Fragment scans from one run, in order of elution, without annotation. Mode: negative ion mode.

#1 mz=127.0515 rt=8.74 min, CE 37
m=126.905 i=100

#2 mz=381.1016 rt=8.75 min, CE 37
m=313.114 i=7
m=145.062 i=21
m=126.905 i=100

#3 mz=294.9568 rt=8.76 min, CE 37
m=126.905 i=100

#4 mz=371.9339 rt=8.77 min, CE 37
m=269.593 i=5
m=207.717 i=4
m=183.406 i=5
m=126.905 i=100
m=104.060 i=4
m=95.152 i=5

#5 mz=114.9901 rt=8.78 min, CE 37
m=101.906 i=100
m=56.077 i=91
m=56.011 i=71

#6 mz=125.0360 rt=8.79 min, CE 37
m=76.097 i=100
m=56.103 i=88
m=54.949 i=86
m=50.868 i=80

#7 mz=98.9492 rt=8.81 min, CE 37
m=98.949 i=100
m=82.954 i=4

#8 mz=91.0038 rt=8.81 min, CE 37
m=72.397 i=100

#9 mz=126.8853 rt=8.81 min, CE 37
m=127.052 i=1
m=126.905 i=100

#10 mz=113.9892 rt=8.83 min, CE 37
m=105.693 i=18
m=87.353 i=19
m=70.606 i=100
m=70.601 i=78

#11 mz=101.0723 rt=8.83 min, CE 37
m=84.951 i=100

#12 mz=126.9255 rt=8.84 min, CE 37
m=126.905 i=100

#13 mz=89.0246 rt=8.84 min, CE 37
m=89.025 i=100
m=51.856 i=47

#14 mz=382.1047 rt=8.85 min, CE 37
m=351.746 i=11
m=314.116 i=58
m=237.180 i=12
m=214.050 i=19
m=186.873 i=14
m=146.066 i=58
m=145.062 i=100

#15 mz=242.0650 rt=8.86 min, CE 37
m=174.078 i=31
m=170.044 i=25
m=156.885 i=15
m=102.056 i=100

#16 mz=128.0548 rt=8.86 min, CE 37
m=109.134 i=86
m=82.030 i=100
m=71.079 i=85

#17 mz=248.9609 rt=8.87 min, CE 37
m=126.905 i=11
m=112.986 i=65
m=98.949 i=100

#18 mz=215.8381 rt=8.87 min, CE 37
m=215.838 i=100
m=126.905 i=54
m=113.005 i=3

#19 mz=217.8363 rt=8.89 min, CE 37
m=217.837 i=100
m=167.744 i=5
m=126.905 i=52
m=100.444 i=5
m=75.320 i=5
m=73.449 i=6
m=65.890 i=5

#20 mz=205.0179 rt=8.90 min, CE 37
m=145.062 i=100
m=127.051 i=6
m=77.721 i=4

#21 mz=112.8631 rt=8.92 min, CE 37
m=88.035 i=4
m=84.991 i=21
m=68.996 i=100

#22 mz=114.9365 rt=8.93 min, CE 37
m=114.936 i=100
m=84.110 i=2
m=72.139 i=2
m=68.360 i=2
m=64.545 i=2
m=63.937 i=2
m=55.394 i=2
m=51.259 i=2
m=50.342 i=2

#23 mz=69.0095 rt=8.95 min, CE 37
m=69.010 i=100
m=61.472 i=37
m=59.224 i=39

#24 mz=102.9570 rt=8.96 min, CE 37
m=100.361 i=7
m=59.014 i=100
m=50.063 i=5

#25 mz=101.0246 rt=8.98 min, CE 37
m=84.951 i=100

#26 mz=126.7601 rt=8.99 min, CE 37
m=127.049 i=1
m=126.905 i=100

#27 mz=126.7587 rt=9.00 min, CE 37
m=126.905 i=100

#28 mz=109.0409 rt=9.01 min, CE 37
m=55.246 i=100

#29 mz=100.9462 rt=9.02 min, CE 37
m=100.946 i=100
m=84.951 i=4

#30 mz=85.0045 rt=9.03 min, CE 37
m=85.005 i=100
m=71.664 i=87
m=66.597 i=20
m=64.792 i=17
m=53.359 i=21
m=52.879 i=19

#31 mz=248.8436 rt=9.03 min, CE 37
m=248.844 i=11
m=126.905 i=5
m=112.986 i=30
m=98.949 i=100

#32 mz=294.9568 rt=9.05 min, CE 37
m=126.905 i=100

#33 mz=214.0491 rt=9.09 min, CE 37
m=214.049 i=26
m=146.066 i=100
m=145.062 i=23
m=140.012 i=19
m=128.055 i=15
m=78.959 i=32

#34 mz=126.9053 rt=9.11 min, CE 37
m=127.052 i=1
m=126.905 i=100

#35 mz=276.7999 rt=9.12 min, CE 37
m=276.800 i=78
m=126.905 i=100

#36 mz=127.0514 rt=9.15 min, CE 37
m=126.905 i=100

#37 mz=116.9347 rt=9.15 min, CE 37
m=116.935 i=100
m=73.030 i=36
m=72.918 i=6
m=71.939 i=4

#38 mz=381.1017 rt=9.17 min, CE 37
m=313.114 i=9
m=213.050 i=5
m=145.062 i=35
m=127.052 i=5
m=126.905 i=100

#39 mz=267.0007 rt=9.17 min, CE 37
m=98.949 i=100
m=71.113 i=9

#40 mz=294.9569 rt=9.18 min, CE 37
m=128.036 i=9
m=126.905 i=100

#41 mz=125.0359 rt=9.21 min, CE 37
m=102.370 i=86
m=99.739 i=100
m=56.037 i=79
m=55.264 i=74
m=54.240 i=85

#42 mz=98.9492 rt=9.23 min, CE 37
m=98.949 i=100
m=82.954 i=5

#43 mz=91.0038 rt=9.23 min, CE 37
m=88.664 i=94
m=83.426 i=100
m=65.785 i=90
m=62.983 i=95

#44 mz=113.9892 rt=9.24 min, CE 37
m=82.783 i=21
m=74.887 i=24
m=71.488 i=100
m=66.675 i=21

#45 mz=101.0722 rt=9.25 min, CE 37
m=84.951 i=100

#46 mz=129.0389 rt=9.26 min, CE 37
m=129.039 i=100
m=96.459 i=25
m=62.262 i=24
m=62.235 i=26
m=59.022 i=24

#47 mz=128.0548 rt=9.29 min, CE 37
m=102.955 i=50
m=85.049 i=87
m=82.030 i=100
m=53.906 i=45

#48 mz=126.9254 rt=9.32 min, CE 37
m=127.052 i=1
m=126.905 i=100

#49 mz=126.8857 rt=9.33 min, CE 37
m=127.051 i=1
m=126.905 i=100

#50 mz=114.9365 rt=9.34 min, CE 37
m=114.937 i=100
m=106.926 i=1
m=72.091 i=4
m=68.165 i=1
m=67.715 i=1

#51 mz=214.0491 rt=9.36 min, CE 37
m=214.050 i=71
m=152.996 i=17
m=146.066 i=100
m=145.063 i=27
m=140.012 i=50
m=129.039 i=5
m=128.055 i=15
m=78.959 i=76

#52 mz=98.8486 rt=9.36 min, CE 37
m=98.849 i=24
m=82.954 i=100

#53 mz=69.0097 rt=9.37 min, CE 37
m=69.010 i=100
m=62.635 i=37
m=62.414 i=38
m=58.374 i=39

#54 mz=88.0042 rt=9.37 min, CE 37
m=76.884 i=85
m=74.973 i=92
m=74.710 i=100
m=74.705 i=91

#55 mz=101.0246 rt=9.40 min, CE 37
m=84.951 i=100

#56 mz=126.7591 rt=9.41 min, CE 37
m=126.905 i=100

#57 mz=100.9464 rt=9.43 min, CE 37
m=100.946 i=100
m=84.951 i=4

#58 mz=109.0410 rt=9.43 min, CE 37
m=78.868 i=43
m=72.063 i=100

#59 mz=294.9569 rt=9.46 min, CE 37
m=126.905 i=100

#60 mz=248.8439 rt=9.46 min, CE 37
m=248.844 i=6
m=126.906 i=6
m=98.949 i=100

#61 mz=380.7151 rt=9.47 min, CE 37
m=380.716 i=14
m=145.062 i=9
m=126.905 i=100

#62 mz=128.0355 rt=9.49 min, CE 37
m=128.036 i=100
m=109.722 i=1
m=97.786 i=1
m=82.030 i=3
m=70.552 i=8
m=70.547 i=9
m=67.660 i=2

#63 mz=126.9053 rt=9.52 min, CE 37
m=126.905 i=100

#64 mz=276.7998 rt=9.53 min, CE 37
m=276.800 i=81
m=126.905 i=100

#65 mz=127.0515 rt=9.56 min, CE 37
m=126.905 i=100

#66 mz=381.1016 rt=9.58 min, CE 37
m=313.115 i=4
m=145.062 i=14
m=126.905 i=100

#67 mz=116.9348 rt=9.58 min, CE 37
m=116.935 i=100
m=73.030 i=36
m=72.917 i=5

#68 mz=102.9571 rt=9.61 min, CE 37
m=59.014 i=100

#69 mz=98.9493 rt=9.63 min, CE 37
m=98.949 i=100
m=82.954 i=5

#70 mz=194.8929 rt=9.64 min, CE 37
m=194.893 i=4
m=126.905 i=100

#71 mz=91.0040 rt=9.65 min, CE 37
m=74.652 i=75
m=72.665 i=100
m=59.100 i=67
m=53.463 i=55

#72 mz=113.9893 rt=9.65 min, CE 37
m=72.078 i=100
m=72.006 i=41

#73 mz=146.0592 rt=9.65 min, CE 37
m=129.039 i=40
m=128.055 i=100
m=110.044 i=25
m=85.049 i=29
m=63.911 i=15

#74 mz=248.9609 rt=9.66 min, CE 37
m=126.905 i=11
m=112.986 i=12
m=98.949 i=100

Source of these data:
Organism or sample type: Mus musculus
Mass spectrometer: Thermo Q Exactive Plus Orbitrap
Time: 60 min after glutamine
Treatment: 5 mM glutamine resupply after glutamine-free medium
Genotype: GLS2 knockout
Material: primary hepatocytes
Sample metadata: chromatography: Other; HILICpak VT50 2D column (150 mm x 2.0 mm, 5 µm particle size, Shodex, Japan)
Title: GLS2KO vs WT mouse hepatocytes
Accession: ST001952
